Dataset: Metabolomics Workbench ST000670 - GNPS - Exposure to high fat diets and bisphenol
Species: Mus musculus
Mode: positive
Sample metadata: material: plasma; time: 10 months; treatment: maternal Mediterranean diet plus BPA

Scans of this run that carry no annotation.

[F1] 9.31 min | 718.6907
59.063[20] 184.073[5] 367.337[20] 369.352[100] 640.628[7] 641.629[6] 642.634[5] 671.575[21] 696.594[15] 706.609[12] 706.711[8]

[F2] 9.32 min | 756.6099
184.074[2] 337.244[2] 355.252[9] 369.350[2] 373.261[6] 415.307[1] 696.586[28] 718.711[2] 745.627[4] 745.730[11] 756.608[100]

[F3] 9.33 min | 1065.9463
149.024[11] 279.160[7] 360.352[4] 391.286[100] 573.491[4] 640.630[64] 675.667[22] 855.743[15] 890.781[10] 1065.941[22]

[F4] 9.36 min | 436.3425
149.023[59] 167.034[10] 279.159[8] 301.141[7] 391.286[40] 413.266[100] 436.341[51]

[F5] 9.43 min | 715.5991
341.209[13] 709.552[100] 715.592[21]

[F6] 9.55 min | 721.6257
59.063[12] 344.228[3] 411.347[6] 428.360[2] 439.374[19] 467.406[8] 495.436[16] 523.468[5] 551.499[7] 579.534[53] 580.546[8] 616.171[5] 685.549[9] 694.549[8] 694.683[3] 712.568[51] 712.639[37] 721.622[100]

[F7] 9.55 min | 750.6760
88.113[37] 439.377[4] 451.227[4] 467.410[3] 495.438[8] 551.495[5] 579.539[12] 580.535[12] 616.176[8] 685.560[5] 694.537[5] 712.569[20] 712.651[16] 721.474[44] 721.542[7] 721.621[81] 750.674[100]

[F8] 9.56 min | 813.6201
135.116[4] 149.132[7] 184.073[19] 197.081[100] 198.083[20] 237.112[8] 263.127[5] 600.556[6] 714.549[5] 758.564[17] 764.607[5] 777.614[5] 778.618[10] 795.628[97] 796.631[84]

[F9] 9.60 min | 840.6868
184.073[15] 543.439[5] 599.502[9] 810.598[100]

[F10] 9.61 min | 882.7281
543.434[5] 573.485[5] 599.500[17] 782.562[8] 810.603[32] 823.683[9] 840.641[16] 840.700[100] 882.736[63]

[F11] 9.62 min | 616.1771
301.140[2] 413.267[29] 557.163[11] 616.178[100]

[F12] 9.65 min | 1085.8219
217.157[4] 219.174[32] 362.172[6] 524.271[5] 564.347[4] 577.514[9] 580.345[5] 597.484[4] 601.515[9] 603.535[33] 617.511[83] 619.527[11] 632.331[9] 686.376[8] 742.435[6] 743.444[11] 798.500[4] 799.514[51] 899.771[38] 916.735[58] 916.794[83] 1085.827[100]

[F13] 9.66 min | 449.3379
59.063[100] 373.319[4] 383.331[60] 383.367[8] 417.374[4] 428.385[4] 445.368[16] 449.340[38]

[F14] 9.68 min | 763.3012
184.073[11] 241.085[7] 297.147[7] 353.211[6] 511.376[5] 567.443[8] 581.542[6] 616.176[100] 623.501[23] 679.562[5] 696.591[8] 763.303[4]

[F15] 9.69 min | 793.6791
59.063[9] 184.073[5] 616.177[100] 676.231[8] 762.590[4] 763.304[6] 763.601[37] 793.678[69]

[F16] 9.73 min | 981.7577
291.232[11] 655.494[15] 656.496[8] 963.725[84] 964.730[100] 981.760[48]

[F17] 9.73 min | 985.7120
291.232[2] 655.497[3] 656.497[4] 963.722[7] 964.732[47] 980.759[2] 981.762[16] 985.710[100]

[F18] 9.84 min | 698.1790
165.090[13] 413.268[37] 429.236[5] 429.371[61] 521.139[13] 594.176[10] 638.151[5] 638.177[5] 656.169[100] 698.180[38]

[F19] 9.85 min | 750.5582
88.113[10] 439.386[4] 467.411[15] 495.441[6] 523.468[5] 551.503[6] 616.180[5] 706.601[5] 734.642[10] 734.678[5] 740.677[25] 747.522[11] 747.579[7] 747.634[100] 747.691[5] 747.783[5] 750.556[77]

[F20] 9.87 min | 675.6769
321.315[7] 338.341[41] 360.352[9] 615.182[4] 616.178[66] 640.629[42] 658.650[100] 675.669[16]

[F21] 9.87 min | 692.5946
163.145[4] 177.163[5] 303.303[6] 321.315[9] 338.341[41] 360.352[17] 616.175[94] 632.170[18] 640.629[53] 658.645[100] 675.139[5] 675.486[5] 675.525[4] 675.565[8] 675.651[12] 675.688[8] 676.222[9] 692.597[67]

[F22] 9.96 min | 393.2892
149.022[32] 150.027[38] 151.029[21] 168.037[10] 169.037[5] 383.332[100] 383.367[7] 393.292[16]

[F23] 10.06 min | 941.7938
88.113[100] 89.116[9] 577.518[29] 578.522[21] 603.535[4] 619.528[4] 626.522[4] 661.420[4] 875.716[4] 924.767[6]

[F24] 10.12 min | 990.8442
88.113[14] 924.797[3] 961.707[2] 961.793[29] 990.846[100]

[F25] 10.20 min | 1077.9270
184.073[14] 337.274[2] 339.289[2] 599.503[3] 601.519[32] 623.504[10] 625.520[11] 795.673[2] 905.764[4] 922.786[6] 1077.932[100]

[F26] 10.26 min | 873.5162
263.237[7] 573.486[54] 574.489[66] 575.500[99] 576.503[100] 577.517[7] 578.520[10] 599.502[55] 600.504[72] 601.517[58] 602.519[72] 604.536[5] 838.733[9] 855.742[7] 856.742[72] 870.972[7]

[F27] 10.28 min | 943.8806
88.114[100] 89.116[9] 927.739[41] 927.809[6] 939.810[94]

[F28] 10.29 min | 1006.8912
102.129[26] 625.516[14] 651.530[12] 955.766[4] 972.799[43] 992.861[100]

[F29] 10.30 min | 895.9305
287.235[5] 311.235[6] 313.270[13] 339.290[5] 549.486[51] 550.496[4] 551.503[100] 573.488[7] 575.502[56] 577.519[24] 597.488[11] 599.502[17] 603.536[9] 623.502[78] 625.518[16] 808.585[24] 860.723[5] 878.732[5] 879.742[31]

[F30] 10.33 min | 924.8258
289.252[6] 339.289[5] 575.503[13] 576.507[15] 577.513[23] 578.522[29] 579.525[25] 599.503[18] 601.518[96] 603.530[6] 624.506[6] 625.517[100] 627.533[94] 629.548[5] 650.521[9] 651.526[12] 653.549[7] 889.763[11] 903.739[5] 907.773[96] 921.830[7]

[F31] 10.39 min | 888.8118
265.252[5] 549.486[94] 551.503[16] 575.502[100] 577.517[82] 587.500[4] 588.508[13] 589.512[19] 590.522[14] 591.525[15] 601.514[7] 602.523[10] 603.530[45] 871.766[10]

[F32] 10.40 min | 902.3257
576.508[6] 577.516[12] 578.521[29] 579.526[51] 580.529[39] 581.532[8] 597.865[36] 600.503[6] 601.519[50] 602.523[100] 603.527[62] 604.538[39] 605.541[17] 613.893[17] 627.527[14] 628.529[12] 884.769[18] 885.781[16] 888.798[11] 892.742[28] 892.828[85] 902.325[62]

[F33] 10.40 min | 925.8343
203.180[5] 269.227[5] 287.238[8] 288.241[4] 339.291[13] 340.294[7] 575.504[6] 576.507[10] 601.519[11] 602.523[20] 603.535[65] 604.537[100] 625.520[31] 626.523[61] 627.536[5] 628.538[11] 652.538[9] 890.767[5] 908.778[54] 922.836[5]

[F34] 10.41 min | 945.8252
88.114[100] 89.116[11] 339.290[6] 576.507[5] 601.516[4] 602.520[7] 603.533[26] 604.537[47] 625.514[14] 626.521[28] 628.537[5] 652.535[4] 908.779[8] 925.802[9]

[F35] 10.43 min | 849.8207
549.488[42] 550.491[69] 551.503[18] 552.508[32] 575.504[61] 576.507[100] 577.519[35] 578.522[61] 603.535[6] 604.539[16] 832.747[6]

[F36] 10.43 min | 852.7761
549.489[30] 550.491[62] 551.501[15] 552.506[30] 575.504[47] 576.508[100] 577.518[31] 578.522[59] 579.521[5] 603.534[4] 604.538[13] 849.771[6] 852.782[35]

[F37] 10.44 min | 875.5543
263.237[6] 265.253[5] 575.501[100] 576.505[85] 577.516[67] 578.519[57] 601.517[79] 602.521[78] 603.534[42] 604.536[46] 840.751[5] 858.761[33] 872.984[6]

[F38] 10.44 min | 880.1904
575.502[62] 576.507[100] 577.519[39] 578.521[65] 597.485[5] 601.519[40] 602.523[75] 603.532[19] 604.537[34] 858.761[4]

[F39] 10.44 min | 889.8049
879.741[51] 880.744[100]

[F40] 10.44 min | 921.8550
614.898[12] 615.899[24] 616.899[27] 879.743[52] 880.743[100] 889.789[39] 921.869[5]

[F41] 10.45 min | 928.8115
604.534[7] 605.544[13] 606.544[20] 607.545[11] 613.899[6] 614.894[10] 615.895[24] 616.902[26] 617.908[6] 627.525[6] 628.533[9] 629.540[7] 879.743[18] 880.743[35] 889.789[15] 911.786[13] 921.291[7] 921.361[23] 921.731[84] 922.302[100] 922.363[19] 925.874[5]

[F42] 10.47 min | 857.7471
367.336[19] 369.352[100] 575.504[20] 577.516[6] 601.519[25] 603.533[5] 688.604[19] 839.750[4]

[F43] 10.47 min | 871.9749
369.351[19] 527.480[5] 575.500[12] 601.517[28] 688.600[6] 839.753[7] 857.758[100]

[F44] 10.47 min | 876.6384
575.504[31] 576.507[92] 577.511[100] 578.522[66] 579.526[61] 601.520[22] 602.523[78] 603.526[85] 604.538[20] 605.542[22] 859.767[22] 873.979[4]

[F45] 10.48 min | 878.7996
575.503[9] 576.506[33] 577.511[45] 578.519[35] 579.524[35] 580.527[8] 581.534[5] 601.519[7] 602.522[26] 603.527[36] 604.532[17] 605.537[17] 606.545[3] 607.546[2] 859.771[3] 861.771[3] 876.795[6] 878.800[100]

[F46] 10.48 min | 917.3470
601.515[13] 603.530[8] 611.880[9] 612.885[83] 613.892[58] 614.896[6] 917.344[100]

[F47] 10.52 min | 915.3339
609.866[3] 610.873[28] 611.879[31] 612.886[18] 613.891[6] 909.783[2] 915.334[100]

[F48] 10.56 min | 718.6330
147.116[6] 161.132[7] 259.238[4] 369.351[81] 370.355[100] 371.359[5] 372.362[6] 715.618[9]

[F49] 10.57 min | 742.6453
369.351[25] 370.354[35] 371.358[11] 372.361[9] 396.368[5] 397.385[4] 715.621[10] 718.646[100] 719.568[11] 742.644[18]

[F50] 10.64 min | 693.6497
147.116[5] 161.132[5] 369.352[49] 370.356[100] 371.360[69] 372.363[25]

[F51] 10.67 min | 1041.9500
369.351[100] 577.519[52] 578.515[4] 603.535[28] 671.577[5] 673.592[18] 920.782[5] 920.857[68] 1038.606[6]

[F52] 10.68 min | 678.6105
369.352[6] 381.350[64] 383.368[20] 577.518[100] 618.186[6] 678.617[20]

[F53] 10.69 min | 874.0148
369.348[12] 381.351[100] 383.367[27] 573.478[8] 574.491[12] 575.503[34] 576.509[16] 577.519[51] 600.505[4] 601.516[25] 602.522[5] 603.531[6] 618.186[13] 678.473[6] 678.619[33] 786.600[7]

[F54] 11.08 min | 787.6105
184.073[19] 185.076[2] 369.351[16] 642.619[3] 787.603[100]

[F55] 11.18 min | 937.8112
565.553[4] 591.569[2] 599.505[3] 605.556[2] 607.563[1] 613.559[1] 615.572[2] 617.585[13] 619.602[3] 627.538[2] 641.588[3] 897.830[6] 906.776[2] 906.846[4] 914.583[1] 914.849[20] 937.818[100]

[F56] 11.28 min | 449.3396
59.062[40] 151.078[5] 165.087[9] 275.272[5] 289.291[8] 307.298[5] 345.263[4] 397.306[7] 397.383[100] 403.362[6] 417.368[10] 427.366[10] 428.384[7] 445.372[68] 449.342[11]

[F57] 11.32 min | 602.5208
88.112[11] 149.023[100] 167.033[7] 279.158[4] 391.284[17] 602.522[15]

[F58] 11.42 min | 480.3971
88.113[72] 89.116[27] 478.388[100] 480.395[46]

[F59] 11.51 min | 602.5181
88.113[53] 211.151[2] 212.116[17] 261.112[7] 261.130[10] 417.253[7] 427.306[2] 439.343[2] 455.362[3] 483.374[4] 602.518[100]

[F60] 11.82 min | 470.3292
59.051[5] 87.045[6] 88.112[5] 117.091[5] 165.091[5] 175.132[6] 203.127[5] 289.290[7] 307.302[11] 369.353[5] 417.371[7] 427.359[10] 445.369[100] 453.306[35] 470.333[66]

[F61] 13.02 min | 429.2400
88.112[4] 102.128[2] 149.095[3] 163.112[5] 165.091[31] 175.112[2] 177.090[3] 191.106[4] 205.122[5] 219.138[4] 289.210[1] 342.967[3] 371.157[2] 383.332[14] 401.340[3] 411.362[4] 429.240[100]

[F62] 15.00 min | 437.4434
88.113[64] 149.023[87] 150.026[42] 167.033[16] 274.975[5] 279.160[6] 280.162[12] 292.985[17] 334.997[5] 350.226[5] 350.339[19] 377.198[4] 377.239[10] 391.284[10] 392.288[100] 395.208[5] 402.338[6] 420.314[4] 437.447[38]

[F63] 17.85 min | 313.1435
91.055[64] 149.023[100] 164.919[5] 182.090[6] 205.085[22] 212.138[6] 253.148[4] 271.125[5] 271.164[7] 278.222[5]

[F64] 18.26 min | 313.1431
91.054[53] 149.022[100] 195.017[10] 195.051[5] 205.087[26] 264.923[4] 296.111[6] 306.932[6] 313.145[23]
